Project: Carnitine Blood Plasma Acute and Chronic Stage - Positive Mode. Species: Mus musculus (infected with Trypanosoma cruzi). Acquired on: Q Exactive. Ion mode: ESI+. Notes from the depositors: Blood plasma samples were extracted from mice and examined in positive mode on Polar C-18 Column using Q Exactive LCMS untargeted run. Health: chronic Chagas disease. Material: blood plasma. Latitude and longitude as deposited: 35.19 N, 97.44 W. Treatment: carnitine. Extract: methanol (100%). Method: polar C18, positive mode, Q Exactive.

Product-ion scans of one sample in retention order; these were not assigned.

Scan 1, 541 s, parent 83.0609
- 56.0502 = 95
- 69.7982 = 21
- 83.0609 = 100

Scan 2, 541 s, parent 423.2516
- 116.9721 = 64
- 116.9846 = 59
- 131.0000 = 49
- 143.0000 = 34
- 158.9949 = 25
- 170.9948 = 28
- 173.0108 = 29
- 174.9901 = 90
- 177.0057 = 24
- 189.0056 = 65
- 341.1981 = 58
- 359.2080 = 100
- 377.2191 = 40
- 382.2236 = 66

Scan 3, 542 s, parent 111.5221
- 88.0047 = 100
- 89.0023 = 53
- 97.0099 = 48
- 98.0076 = 32
- 100.0121 = 5

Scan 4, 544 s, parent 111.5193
- 70.0657 = 4
- 78.9992 = 5
- 88.0047 = 100
- 89.0024 = 52
- 97.0098 = 55
- 98.0074 = 27
- 100.0123 = 7

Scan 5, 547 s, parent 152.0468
- 78.9993 = 8
- 88.0047 = 80
- 97.0099 = 32
- 100.0145 = 7
- 111.0204 = 100
- 115.9642 = 28
- 116.9723 = 5
- 133.9747 = 12
- 138.9800 = 7

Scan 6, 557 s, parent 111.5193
- 78.9994 = 7
- 79.9971 = 5
- 88.0047 = 100
- 89.0024 = 59
- 97.0099 = 49
- 98.0076 = 34

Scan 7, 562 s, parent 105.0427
- 60.0815 = 60
- 61.0848 = 61
- 64.0190 = 82
- 105.0450 = 100

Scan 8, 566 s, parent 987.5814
- 219.1743 = 21
- 791.4322 = 100
- 987.5786 = 25

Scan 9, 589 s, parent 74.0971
- 56.0502 = 13
- 57.0342 = 1
- 57.0706 = 3
- 58.0658 = 1
- 59.0736 = 1
- 74.0970 = 100

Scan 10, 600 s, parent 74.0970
- 56.0502 = 14
- 57.0343 = 1
- 57.0706 = 3
- 58.0658 = 1
- 59.0737 = 1
- 74.0970 = 100

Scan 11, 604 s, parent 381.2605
- 60.0362 = 1
- 135.0891 = 1
- 171.0629 = 21
- 173.0788 = 3
- 298.3191 = 1
- 340.3575 = 23
- 381.2608 = 100

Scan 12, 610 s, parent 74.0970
- 56.0502 = 14
- 57.0342 = 1
- 57.0706 = 2
- 58.0658 = 1
- 59.0736 = 1
- 74.0970 = 100

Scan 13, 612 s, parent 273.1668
- 211.1339 = 1
- 232.1467 = 1
- 255.2506 = 2
- 256.0280 = 1
- 273.1665 = 100

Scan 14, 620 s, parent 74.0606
- 56.0502 = 21
- 57.0343 = 1
- 57.0454 = 1
- 57.0706 = 3
- 58.0659 = 1
- 59.0736 = 1
- 74.0606 = 100

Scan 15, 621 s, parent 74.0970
- 56.0502 = 13
- 57.0342 = 1
- 57.0706 = 2
- 58.0659 = 1
- 59.0738 = 1
- 74.0970 = 100

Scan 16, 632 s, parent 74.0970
- 56.0502 = 14
- 57.0343 = 1
- 57.0706 = 2
- 58.0659 = 1
- 59.0737 = 1
- 74.0970 = 100

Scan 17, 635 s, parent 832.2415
- 73.0473 = 44
- 91.0578 = 85
- 114.0737 = 32
- 149.0446 = 22
- 167.0554 = 32
- 221.0835 = 17
- 225.0423 = 24
- 239.0950 = 37
- 268.9776 = 15
- 285.0090 = 26
- 299.0613 = 81
- 355.0692 = 100
- 359.0278 = 19
- 429.0889 = 15

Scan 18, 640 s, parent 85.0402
- 56.0502 = 5
- 57.0455 = 5
- 58.0659 = 49
- 68.0501 = 65
- 85.0401 = 100

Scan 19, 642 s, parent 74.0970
- 56.0502 = 14
- 57.0342 = 1
- 57.0706 = 1
- 58.0659 = 1
- 59.0736 = 1
- 74.0970 = 100

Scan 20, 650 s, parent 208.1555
- 59.0612 = 33
- 83.0610 = 35
- 97.0764 = 38
- 109.0764 = 35
- 111.0916 = 43
- 112.0872 = 48
- 124.0868 = 39
- 125.0823 = 38
- 149.0814 = 41
- 150.1025 = 64
- 165.1130 = 44
- 166.1089 = 84
- 191.1293 = 38
- 208.1545 = 100

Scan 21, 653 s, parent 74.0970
- 56.0502 = 15
- 57.0342 = 1
- 57.0706 = 2
- 58.0659 = 1
- 59.0736 = 1
- 74.0970 = 100

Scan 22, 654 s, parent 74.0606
- 56.0502 = 23
- 57.0342 = 2
- 57.0706 = 2
- 58.0659 = 2
- 59.0736 = 1
- 74.0606 = 100

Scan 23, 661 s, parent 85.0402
- 56.0502 = 9
- 57.0455 = 12
- 58.0659 = 66
- 68.0501 = 96
- 85.0401 = 100

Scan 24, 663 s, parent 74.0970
- 56.0502 = 12
- 57.0341 = 1
- 57.0705 = 1
- 58.0659 = 2
- 59.0736 = 2
- 74.0970 = 100

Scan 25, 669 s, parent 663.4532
- 57.0706 = 49
- 91.0547 = 6
- 147.1170 = 6
- 233.0365 = 4
- 251.0465 = 16
- 327.0776 = 100
- 383.1401 = 63
- 439.2029 = 70
- 495.2656 = 54
- 551.3290 = 62
- 607.3910 = 49
- 663.4514 = 10

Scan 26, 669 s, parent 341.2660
- 179.7843 = 2
- 298.1881 = 3
- 341.2656 = 100

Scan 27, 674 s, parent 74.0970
- 56.0502 = 14
- 57.0342 = 1
- 57.0706 = 2
- 58.0659 = 2
- 59.0737 = 1
- 69.8958 = 1
- 74.0970 = 100

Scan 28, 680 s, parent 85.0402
- 56.0501 = 6
- 57.0454 = 6
- 58.0659 = 61
- 68.0501 = 80
- 85.0401 = 100

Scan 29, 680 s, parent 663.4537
- 57.0706 = 48
- 91.0546 = 5
- 147.1169 = 9
- 233.0358 = 5
- 251.0464 = 14
- 327.0776 = 100
- 383.1402 = 60
- 439.2025 = 77
- 495.2653 = 56
- 551.3289 = 73
- 607.3915 = 64
- 663.4493 = 13

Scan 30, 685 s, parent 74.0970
- 56.0502 = 12
- 57.0342 = 1
- 57.0705 = 1
- 58.0659 = 2
- 59.0737 = 1
- 74.0970 = 100

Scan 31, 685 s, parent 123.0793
- 81.0453 = 5
- 82.0530 = 100
- 95.0495 = 7
- 123.0791 = 14

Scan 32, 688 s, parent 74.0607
- 56.0502 = 24
- 57.0342 = 2
- 57.0706 = 2
- 58.0658 = 4
- 59.0737 = 4
- 74.0606 = 100

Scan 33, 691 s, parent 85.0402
- 56.0501 = 6
- 57.0454 = 4
- 58.0658 = 61
- 68.0501 = 80
- 85.0401 = 100

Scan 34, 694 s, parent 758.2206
- 73.0474 = 47
- 86.0969 = 25
- 91.0579 = 82
- 114.0735 = 28
- 125.0000 = 20
- 149.0448 = 29
- 167.0555 = 43
- 184.0734 = 91
- 225.0426 = 32
- 239.0947 = 25
- 299.0614 = 100
- 359.0276 = 28
- 415.0374 = 19
- 429.0887 = 21

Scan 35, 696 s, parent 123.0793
- 81.0454 = 5
- 82.0530 = 100
- 95.0497 = 5
- 123.0791 = 19

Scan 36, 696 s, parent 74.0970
- 56.0502 = 13
- 57.0342 = 1
- 57.0707 = 1
- 58.0659 = 2
- 59.0737 = 2
- 74.0970 = 100

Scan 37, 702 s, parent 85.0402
- 56.0501 = 7
- 57.0454 = 6
- 58.0659 = 66
- 68.0501 = 95
- 85.0401 = 100

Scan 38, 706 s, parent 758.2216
- 73.0473 = 30
- 86.0969 = 25
- 91.0578 = 54
- 114.0735 = 19
- 124.9999 = 17
- 149.0446 = 20
- 167.0553 = 33
- 184.0734 = 100
- 225.0426 = 19
- 239.0949 = 16
- 299.0611 = 73
- 355.0699 = 14
- 359.0276 = 23
- 429.0885 = 15

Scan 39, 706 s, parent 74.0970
- 56.0502 = 12
- 57.0342 = 1
- 57.0706 = 1
- 58.0659 = 2
- 59.0736 = 2
- 69.9270 = 1
- 74.0970 = 100

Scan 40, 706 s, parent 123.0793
- 81.0454 = 4
- 82.0530 = 100
- 95.0495 = 7
- 123.0791 = 11

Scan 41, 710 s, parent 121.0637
- 81.0452 = 100
- 94.0655 = 4
- 121.0636 = 69

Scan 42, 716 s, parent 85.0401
- 56.0502 = 4
- 57.0453 = 5
- 58.0658 = 78
- 68.0501 = 79
- 85.0401 = 100

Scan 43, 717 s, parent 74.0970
- 56.0502 = 13
- 57.0342 = 1
- 57.0705 = 1
- 58.0658 = 2
- 59.0736 = 1
- 69.8952 = 1
- 74.0969 = 100

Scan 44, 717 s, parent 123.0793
- 81.0452 = 5
- 82.0530 = 100
- 95.0495 = 6
- 123.0792 = 13

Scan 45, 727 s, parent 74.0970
- 56.0502 = 11
- 57.0343 = 1
- 57.0454 = 1
- 57.0705 = 2
- 58.0659 = 2
- 59.0737 = 2
- 74.0970 = 100

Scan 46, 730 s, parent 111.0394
- 78.9995 = 4
- 88.0047 = 100
- 97.0099 = 50

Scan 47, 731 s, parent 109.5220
- 72.9377 = 4
- 77.9993 = 17
- 86.0069 = 4
- 87.0045 = 100
- 96.0097 = 12
- 98.0137 = 4

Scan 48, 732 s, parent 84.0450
- 56.0502 = 20
- 84.0449 = 100

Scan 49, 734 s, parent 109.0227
- 67.0549 = 4
- 71.9409 = 6
- 74.9983 = 10
- 77.0015 = 13
- 86.0068 = 100
- 89.0086 = 7
- 95.0120 = 8
- 98.0138 = 26

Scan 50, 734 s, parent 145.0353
- 62.9297 = 42
- 78.9976 = 5
- 97.0079 = 8
- 103.9559 = 15
- 121.9663 = 100
- 122.0194 = 77
- 140.0297 = 6
- 145.0352 = 15

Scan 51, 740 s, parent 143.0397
- 56.9429 = 4
- 60.9871 = 8
- 72.9378 = 5
- 78.9976 = 15
- 97.0080 = 34
- 102.0133 = 12
- 114.9650 = 6
- 118.9676 = 16
- 119.9676 = 5
- 120.0238 = 100
- 138.0342 = 49
- 143.0404 = 7

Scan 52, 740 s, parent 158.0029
- 78.9975 = 27
- 97.0080 = 68
- 106.9922 = 67
- 120.0237 = 9
- 125.0026 = 100
- 130.0080 = 15
- 148.0184 = 15

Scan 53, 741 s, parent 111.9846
- 70.9423 = 8
- 70.9584 = 9
- 79.9970 = 5
- 88.0047 = 7
- 89.0024 = 100
- 97.0098 = 5
- 98.0076 = 57

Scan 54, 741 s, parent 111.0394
- 87.0045 = 10
- 88.0047 = 100
- 97.0099 = 58

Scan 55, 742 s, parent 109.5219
- 72.9377 = 4
- 77.9993 = 14
- 87.0045 = 100
- 96.0098 = 12

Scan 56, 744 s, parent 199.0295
- 53.9398 = 10
- 72.9377 = 9
- 74.0970 = 9
- 78.9975 = 15
- 97.0080 = 38
- 106.9922 = 62
- 113.9639 = 14
- 125.0026 = 100
- 126.9555 = 11
- 128.9509 = 11
- 130.0079 = 10
- 148.0184 = 12
- 158.0028 = 61
- 176.0132 = 24

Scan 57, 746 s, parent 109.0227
- 70.9425 = 4
- 74.9981 = 6
- 77.0016 = 14
- 86.0068 = 100
- 95.0120 = 13
- 98.0138 = 8

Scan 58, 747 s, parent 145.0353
- 62.9297 = 40
- 97.0079 = 4
- 103.9559 = 14
- 121.9663 = 100
- 122.0194 = 55
- 145.0352 = 5
